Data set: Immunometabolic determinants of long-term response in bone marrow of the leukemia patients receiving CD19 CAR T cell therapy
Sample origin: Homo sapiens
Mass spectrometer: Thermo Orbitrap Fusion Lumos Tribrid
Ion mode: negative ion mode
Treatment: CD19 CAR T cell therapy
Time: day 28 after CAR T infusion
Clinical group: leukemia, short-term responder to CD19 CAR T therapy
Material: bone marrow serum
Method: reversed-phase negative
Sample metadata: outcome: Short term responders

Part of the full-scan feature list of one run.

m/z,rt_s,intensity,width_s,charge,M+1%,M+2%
127.8703,359,1.8e5,4,-,-,-
481.1578,359,1.1e6,2,1,22,-
188.9077,359,5.1e5,36,-,-,-
334.9114,359,2.8e5,35,-,-,-
157.8631,359,2.5e5,4,-,-,-
190.9047,359,2.0e5,36,-,-,-
222.0772,360,1.9e5,3,-,-,-
143.0714,360,1.8e5,9,-,-,-
533.1502,361,2.0e5,3,-,-,-
259.1299,361,1.3e6,2,1,11,-
281.1118,361,2.4e5,2,-,-,-
166.1325,362,8.8e5,3,1,7,-
369.0827,362,3.0e5,3,-,-,-
277.0863,362,1.2e6,2,1,10,5
298.1410,362,1.2e6,2,1,14,-
319.1037,362,2.0e5,3,-,-,-
903.4697,363,1.0e6,2,1,45,13
158.0823,364,3.8e5,3,-,-,-
190.0544,364,3.4e5,2,-,-,-
478.0739,364,2.4e5,3,-,-,-
230.9969,365,4.2e5,3,-,-,-
248.0599,365,2.4e5,3,-,-,-
375.1297,366,5.0e5,3,1,18,-
153.0194,366,4.8e5,3,-,-,-
465.1630,367,5.5e5,3,1,21,-
294.0556,368,7.8e5,3,1,14,-
538.0752,368,5.2e5,2,1,22,-
492.0697,368,3.2e5,3,-,-,-
578.0206,368,2.4e5,3,1,34,-
186.0561,369,9.6e5,2,-,-,-
293.1145,369,8.7e5,2,1,16,-
268.0397,369,5.3e5,3,1,12,-
328.1516,370,3.3e5,3,-,-,-
334.0636,370,3.0e5,2,-,-,-
170.8333,371,2.3e5,26,-,-,-
168.0667,372,3.8e5,3,-,-,-
144.0455,372,2.0e5,3,-,-,-
612.3005,373,6.2e5,2,1,31,-
261.0074,373,1.9e5,3,-,-,-
534.2572,374,3.2e5,3,1,27,-
299.1250,375,2.9e5,2,-,-,-
406.1424,376,2.0e5,3,-,-,-
1075.5173,377,3.0e5,2,1,47,-
574.0952,378,1.8e5,2,-,-,-
632.7414,379,8.9e5,3,2,62,-
628.2335,379,4.1e5,3,2,110,-
623.7593,379,3.5e5,2,2,74,-
308.0779,379,1.9e5,2,-,-,-
330.0291,379,1.8e5,3,-,-,-
172.9914,380,5.0e5,4,-,-,-
684.7951,380,4.5e5,2,2,70,-
498.2573,380,4.1e5,2,-,-,-
305.0339,380,4.0e5,3,-,-,-
539.7089,380,1.9e5,2,-,-,-
704.7684,380,1.8e5,2,2,93,-
165.0194,381,9.4e5,3,1,8,-
1040.4787,381,3.8e5,2,-,-,-
171.0122,382,7.3e5,3,1,9,-
159.0663,382,6.6e5,6,1,7,-
188.0929,382,1.7e5,2,-,-,-
363.1199,382,2.6e5,2,-,-,-
282.9937,383,1.1e6,3,1,10,7
319.9838,383,6.6e5,3,1,9,-
281.1005,383,4.6e5,3,-,-,-
187.0144,383,2.7e5,4,-,-,-
773.2719,383,8.0e5,3,2,77,-
750.2913,383,7.9e5,3,2,82,-
768.7639,383,5.0e5,3,2,103,-
761.2829,383,5.0e5,2,2,113,-
259.0135,383,4.4e5,3,-,-,-
369.0826,383,4.1e5,2,-,-,-
781.2790,383,3.1e5,2,2,77,-
274.9859,383,2.4e5,3,-,-,-
265.0306,383,2.1e5,3,-,-,-
1463.6391,384,2.2e5,2,1,101,-
145.0619,386,6.3e5,2,-,-,-
331.0914,386,6.2e5,2,-,-,-
300.0186,386,2.4e5,3,-,-,-
131.0714,386,2.2e5,3,-,-,-
417.0423,386,1.8e5,2,-,-,-
361.0104,386,8.7e5,3,-,-,-
300.0403,386,5.1e5,3,-,-,-
316.0128,386,2.7e5,3,-,-,-
330.9240,386,2.5e5,2,-,-,-
306.0575,387,2.3e5,3,-,-,-
332.9209,387,2.3e5,2,-,-,-
333.0157,387,1.9e5,3,-,-,-
444.1229,387,4.2e5,2,-,-,-
949.3911,388,2.5e5,2,1,54,-
261.0074,389,3.5e5,3,-,-,-
747.3692,389,4.9e5,2,1,39,-
763.3274,389,3.5e5,3,-,-,-
377.1454,389,1.8e5,2,-,-,-
185.0390,390,1.2e6,2,-,-,-
833.2752,390,9.1e5,3,2,97,-
414.0981,390,7.7e5,3,1,18,-
178.2961,390,2.1e5,3,-,-,-
170.0156,390,1.8e5,2,-,-,-
837.7828,390,9.3e5,3,2,71,-
828.8007,390,6.1e5,2,2,77,-
